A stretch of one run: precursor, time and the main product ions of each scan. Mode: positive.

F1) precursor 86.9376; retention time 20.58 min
m/z (Th)  relative abundance
42.9657  31
43.0529  15
44.0499  21
55.9340  5
57.9315  14
69.9338  100
70.9422  78
86.9357  9

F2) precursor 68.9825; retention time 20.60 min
m/z (Th)  relative abundance
40.0945  17
41.0394  100
56.0510  26

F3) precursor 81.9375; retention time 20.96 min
m/z (Th)  relative abundance
40.9889  17
53.0361  21
54.9465  100
54.9757  5
67.0396  29

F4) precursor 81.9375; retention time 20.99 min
m/z (Th)  relative abundance
41.0263  16
41.0392  100

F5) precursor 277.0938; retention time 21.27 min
m/z (Th)  relative abundance
133.0593  30
137.0579  100
147.0456  80
157.0652  47
160.9396  27
167.0494  25
168.8657  41
187.8413  27
196.8494  94
201.8829  81
202.8860  51
205.9278  29
216.9530  43
221.0389  47
221.1044  35
247.0326  59
258.9131  27
277.0938  29

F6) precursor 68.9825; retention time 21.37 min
m/z (Th)  relative abundance
41.0221  100
41.0384  96
41.0713  16
41.0806  4
42.0335  66
51.9402  29

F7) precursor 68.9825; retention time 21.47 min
m/z (Th)  relative abundance
40.4940  7
41.0380  25
42.0339  100
53.9372  37
54.0321  29

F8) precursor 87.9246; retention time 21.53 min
m/z (Th)  relative abundance
43.0177  4
43.0542  19
44.0499  5
45.9781  8
46.0666  14
46.9880  100
55.9348  14
55.9559  6
60.0817  10
60.9885  6
72.9372  11

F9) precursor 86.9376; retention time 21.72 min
m/z (Th)  relative abundance
40.9701  22
43.0414  13
53.9385  34
55.9348  7
56.9429  39
57.9330  25
58.9617  12
69.9335  46
70.9418  100

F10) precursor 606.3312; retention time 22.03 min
m/z (Th)  relative abundance
86.0965  4
110.0715  10
166.0607  24
175.1182  5
223.1541  10
234.1228  15
251.1492  62
252.1522  7
437.2278  9
549.7875  23
550.2883  12
550.7908  3
597.3226  3
606.3295  100

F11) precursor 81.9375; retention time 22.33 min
m/z (Th)  relative abundance
49.9453  100
78.0444  20
80.0505  40

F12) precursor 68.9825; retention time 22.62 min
m/z (Th)  relative abundance
40.9872  74
41.0387  43
42.0337  100
52.9388  79
65.9652  9

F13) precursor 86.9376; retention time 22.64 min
m/z (Th)  relative abundance
41.0383  15
43.0191  7
44.9919  10
53.9383  5
55.9345  8
56.9413  5
58.9409  7
69.9343  100
70.9418  57
86.9366  18

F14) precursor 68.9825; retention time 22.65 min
m/z (Th)  relative abundance
40.0184  74
41.0388  100

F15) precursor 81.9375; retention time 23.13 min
m/z (Th)  relative abundance
41.0389  95
52.9404  39
54.0322  100
54.0592  6
55.9339  59
80.0579  78

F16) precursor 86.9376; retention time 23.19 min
m/z (Th)  relative abundance
42.9650  25
44.0503  35
55.9339  8
56.9431  33
57.9322  34
58.9406  15
69.9343  48
70.9415  100
72.0771  4

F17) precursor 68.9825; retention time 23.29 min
m/z (Th)  relative abundance
40.4941  36
41.0020  51
41.0401  10
42.0341  100

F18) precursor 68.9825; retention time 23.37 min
m/z (Th)  relative abundance
41.0387  37
42.0343  100
53.9372  25
55.9346  69

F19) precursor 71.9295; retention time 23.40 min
m/z (Th)  relative abundance
42.0335  13
43.9513  6
44.0501  100
55.0542  24
55.9347  44
55.9534  10
57.0565  29
70.0647  9
71.9296  57

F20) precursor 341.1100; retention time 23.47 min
m/z (Th)  relative abundance
51.9391  22
57.0717  22
100.1105  31
123.0400  24
129.0802  15
175.0362  9
222.0280  16
222.8940  10
235.7959  14
237.8107  10
242.8952  17
247.8465  16
261.1452  16
279.1100  43
306.0498  11
322.8396  18
323.0995  100
324.0967  14

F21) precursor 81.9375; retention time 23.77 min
m/z (Th)  relative abundance
41.0394  41
41.0468  16
55.0522  100
55.0791  5
65.0366  36

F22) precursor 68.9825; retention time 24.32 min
m/z (Th)  relative abundance
55.9339  100

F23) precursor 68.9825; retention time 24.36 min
m/z (Th)  relative abundance
41.0392  100
41.5769  31
42.0343  39

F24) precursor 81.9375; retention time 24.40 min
m/z (Th)  relative abundance
41.0403  45
53.9399  100
55.9340  59
61.9992  68
65.0395  56

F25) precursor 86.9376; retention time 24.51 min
m/z (Th)  relative abundance
51.0249  10
53.9396  23
55.9335  10
56.0490  11
57.9332  15
57.9418  11
69.9334  100
70.9415  56

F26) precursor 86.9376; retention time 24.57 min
m/z (Th)  relative abundance
40.9693  18
41.9586  11
42.9655  21
44.9894  5
51.0232  26
53.9402  14
55.0048  10
55.9345  11
56.9430  86
57.9328  15
59.9312  27
69.9343  100
70.9420  84

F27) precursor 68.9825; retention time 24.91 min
m/z (Th)  relative abundance
41.0393  100
41.0621  6
42.0342  30
42.0514  4

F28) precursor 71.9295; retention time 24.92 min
m/z (Th)  relative abundance
43.0544  10
44.0121  5
44.0501  100
55.9363  16
55.9580  13
56.0487  8
57.0584  21
71.9287  41

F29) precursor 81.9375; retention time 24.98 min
m/z (Th)  relative abundance
54.0416  59
55.0543  69
56.0511  10
79.9393  22
80.0577  100

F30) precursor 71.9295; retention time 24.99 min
m/z (Th)  relative abundance
42.0342  45
44.0499  100
55.0548  18
55.9351  71
55.9569  34
56.0493  32
57.0580  30
71.9297  77

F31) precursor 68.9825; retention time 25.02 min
m/z (Th)  relative abundance
41.0382  100
42.0350  83

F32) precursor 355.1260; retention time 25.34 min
m/z (Th)  relative abundance
111.1157  8
135.8675  7
163.0337  9
165.0495  8
172.0365  6
189.0480  8
210.0871  6
220.8122  8
227.9267  6
264.7976  11
278.9550  8
279.1077  51
283.0147  8
287.9413  6
309.0285  9
323.0967  100
324.0998  8
337.0184  12

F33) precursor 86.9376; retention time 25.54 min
m/z (Th)  relative abundance
44.0501  10
53.9386  7
56.9402  11
56.9645  13
57.9332  7
58.0637  8
58.9404  18
69.9343  100
70.9418  68

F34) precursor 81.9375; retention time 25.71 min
m/z (Th)  relative abundance
54.0336  28
55.9348  94
80.0502  100
80.0761  11

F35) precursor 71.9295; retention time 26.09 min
m/z (Th)  relative abundance
42.0341  38
44.0203  4
44.0502  100
55.9345  72
56.0481  12
57.0583  27
69.9362  18
71.9291  31

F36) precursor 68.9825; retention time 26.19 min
m/z (Th)  relative abundance
41.0222  24
41.0392  100
53.0378  38

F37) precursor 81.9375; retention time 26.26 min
m/z (Th)  relative abundance
41.0275  100
55.0532  9
79.0527  43

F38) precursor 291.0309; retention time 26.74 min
m/z (Th)  relative abundance
117.0696  5
173.0042  35
199.0195  8
201.0348  14
245.0246  100

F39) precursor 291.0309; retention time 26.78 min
m/z (Th)  relative abundance
172.8627  4
173.0035  25
201.0353  13
232.0077  4
245.0258  100
246.0264  7

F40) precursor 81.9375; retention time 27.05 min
m/z (Th)  relative abundance
41.0381  85
42.0351  74
42.0447  100

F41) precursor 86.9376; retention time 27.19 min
m/z (Th)  relative abundance
41.9588  7
42.9671  23
53.9393  19
55.9556  17
56.9407  14
57.9316  18
68.9424  20
69.9333  100
70.9419  80
71.0728  20
86.9342  14

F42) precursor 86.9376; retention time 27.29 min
m/z (Th)  relative abundance
42.9658  19
43.0182  11
53.9393  14
69.9338  100
70.9422  30

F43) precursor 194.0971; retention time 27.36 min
m/z (Th)  relative abundance
55.9343  2
58.0658  12
59.0730  14
70.9410  3
77.0351  1
96.9594  2
118.8907  3
122.9685  2
129.8660  3
134.8932  2
135.0429  19
149.9074  3
152.9773  3
168.0814  2
194.0953  100

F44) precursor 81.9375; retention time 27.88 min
m/z (Th)  relative abundance
42.0432  93
54.9457  34
80.0585  100
80.0854  6

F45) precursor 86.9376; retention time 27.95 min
m/z (Th)  relative abundance
40.9696  15
41.9585  5
42.9648  12
43.0190  15
53.9385  45
55.9339  23
56.9423  7
57.9320  7
58.9393  8
59.0053  8
69.9335  97
70.9418  100

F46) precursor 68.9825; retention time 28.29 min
m/z (Th)  relative abundance
40.4955  100
42.0340  73

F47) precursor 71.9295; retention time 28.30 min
m/z (Th)  relative abundance
41.0381  17
42.0341  38
42.3142  12
43.0175  10
44.0500  100
55.0539  21
55.9341  25
55.9573  37
56.0366  19
57.0585  68
70.0662  23
71.9297  48

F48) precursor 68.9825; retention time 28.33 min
m/z (Th)  relative abundance
40.9887  100
41.0380  39
52.9382  42
54.9734  9
55.9344  97

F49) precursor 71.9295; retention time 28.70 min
m/z (Th)  relative abundance
42.0352  65
43.9159  5
44.0498  97
44.2736  4
55.9344  100
55.9572  24
56.0500  26
57.0579  14
57.9203  6
71.9301  80

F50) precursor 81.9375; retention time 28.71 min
m/z (Th)  relative abundance
42.0332  100
42.0465  13
74.2023  97

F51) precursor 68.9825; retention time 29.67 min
m/z (Th)  relative abundance
42.0329  13
53.9374  65
65.9668  100

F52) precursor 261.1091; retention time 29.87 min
m/z (Th)  relative abundance
55.9347  24
84.9385  24
105.0474  43
117.0007  24
126.9809  27
150.9147  14
153.8991  31
157.0373  14
166.8774  16
170.8737  21
171.8766  11
180.8654  13
185.8887  46
187.8645  22
199.8661  22
230.8850  31
239.8990  14
261.1090  100

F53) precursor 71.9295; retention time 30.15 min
m/z (Th)  relative abundance
42.0346  15
44.0501  100
55.9344  72
55.9579  32
56.0511  17
57.0570  15
70.0636  9
71.9292  42

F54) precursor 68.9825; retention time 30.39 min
m/z (Th)  relative abundance
42.0333  100
68.9815  7

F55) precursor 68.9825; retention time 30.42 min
m/z (Th)  relative abundance
49.9967  100
66.3077  100

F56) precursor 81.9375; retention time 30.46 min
m/z (Th)  relative abundance
40.9876  56
41.0384  100
49.9452  79
54.0322  39
55.9342  98
62.9619  52
67.0401  12

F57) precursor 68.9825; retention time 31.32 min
m/z (Th)  relative abundance
41.0209  58
42.0332  100

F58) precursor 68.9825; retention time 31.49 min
m/z (Th)  relative abundance
40.4945  100
40.5199  5
41.0385  98
42.0336  15
68.9815  18

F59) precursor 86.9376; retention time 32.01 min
m/z (Th)  relative abundance
41.0384  31
42.9659  40
53.9403  17
55.9334  21
69.9343  56
70.9427  100

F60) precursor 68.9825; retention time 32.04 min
m/z (Th)  relative abundance
41.0400  26
42.0239  63
52.9404  100

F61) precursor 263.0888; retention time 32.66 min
m/z (Th)  relative abundance
117.0707  56
120.9685  27
157.8754  90
158.0848  32
170.0743  30
175.0762  44
186.1002  50
186.9975  20
192.0396  20
199.8868  30
202.9777  44
203.1049  28
219.0896  26
231.0072  100
234.8207  36
244.7891  20
245.0638  22
263.0884  66

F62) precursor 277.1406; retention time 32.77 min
m/z (Th)  relative abundance
91.0550  16
121.0981  4
127.0524  7
146.9887  6
157.8987  5
161.0852  3
163.0332  5
165.0695  13
170.8683  5
179.1064  8
215.0741  6
215.1059  4
225.0585  3
226.9620  10
227.8725  5
243.0146  9
246.0273  6
277.1401  100

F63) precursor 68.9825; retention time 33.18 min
m/z (Th)  relative abundance
41.0402  78
42.0337  100
55.8117  16
66.6360  24

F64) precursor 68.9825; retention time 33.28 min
m/z (Th)  relative abundance
41.0401  10
65.9663  100

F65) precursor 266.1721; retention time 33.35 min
m/z (Th)  relative abundance
71.0475  12
71.0860  15
83.0470  5
113.8693  9
121.0642  33
123.0101  11
139.9575  4
150.0076  13
163.8589  6
184.8824  7
196.0147  13
203.8626  6
206.9513  9
210.8881  12
213.9413  4
220.0094  4
220.1758  9
266.1695  100

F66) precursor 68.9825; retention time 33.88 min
m/z (Th)  relative abundance
40.4949  66
41.0382  46
42.0342  100

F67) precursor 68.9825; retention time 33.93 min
m/z (Th)  relative abundance
40.9867  10
41.0008  13
41.0381  100
42.0343  81

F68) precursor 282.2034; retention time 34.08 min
m/z (Th)  relative abundance
44.0211  26
45.0335  23
72.9364  16
80.9474  23
122.1056  23
165.1259  24
173.0108  56
173.0388  10
180.0206  11
182.8601  42
205.0654  20
218.0594  11
218.1461  11
237.8912  10
250.1744  100
263.9001  38
264.8878  20
274.7595  42

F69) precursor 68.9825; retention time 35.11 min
m/z (Th)  relative abundance
42.0328  45
53.9383  70
68.9818  100

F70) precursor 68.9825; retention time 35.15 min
m/z (Th)  relative abundance
41.0394  100
42.0332  88

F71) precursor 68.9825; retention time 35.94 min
m/z (Th)  relative abundance
41.0380  43
42.0354  100
65.9675  49

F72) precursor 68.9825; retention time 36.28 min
m/z (Th)  relative abundance
41.0028  86
41.0395  100

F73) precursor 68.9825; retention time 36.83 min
m/z (Th)  relative abundance
41.0389  100
42.0332  43
53.2374  9
65.9661  27
68.9845  12

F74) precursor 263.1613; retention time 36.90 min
m/z (Th)  relative abundance
55.9344  25
67.0519  18
69.0666  39
85.9623  21
113.8839  26
131.0834  23
143.0437  22
157.8719  79
167.9179  49
175.9954  38
194.9561  31
200.8310  18
201.8617  85
202.8722  100
203.1433  21
207.1020  41
228.0945  24
263.1599  38

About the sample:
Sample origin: Homo sapiens
MS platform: 6545 Q-TOF LC/MS
Study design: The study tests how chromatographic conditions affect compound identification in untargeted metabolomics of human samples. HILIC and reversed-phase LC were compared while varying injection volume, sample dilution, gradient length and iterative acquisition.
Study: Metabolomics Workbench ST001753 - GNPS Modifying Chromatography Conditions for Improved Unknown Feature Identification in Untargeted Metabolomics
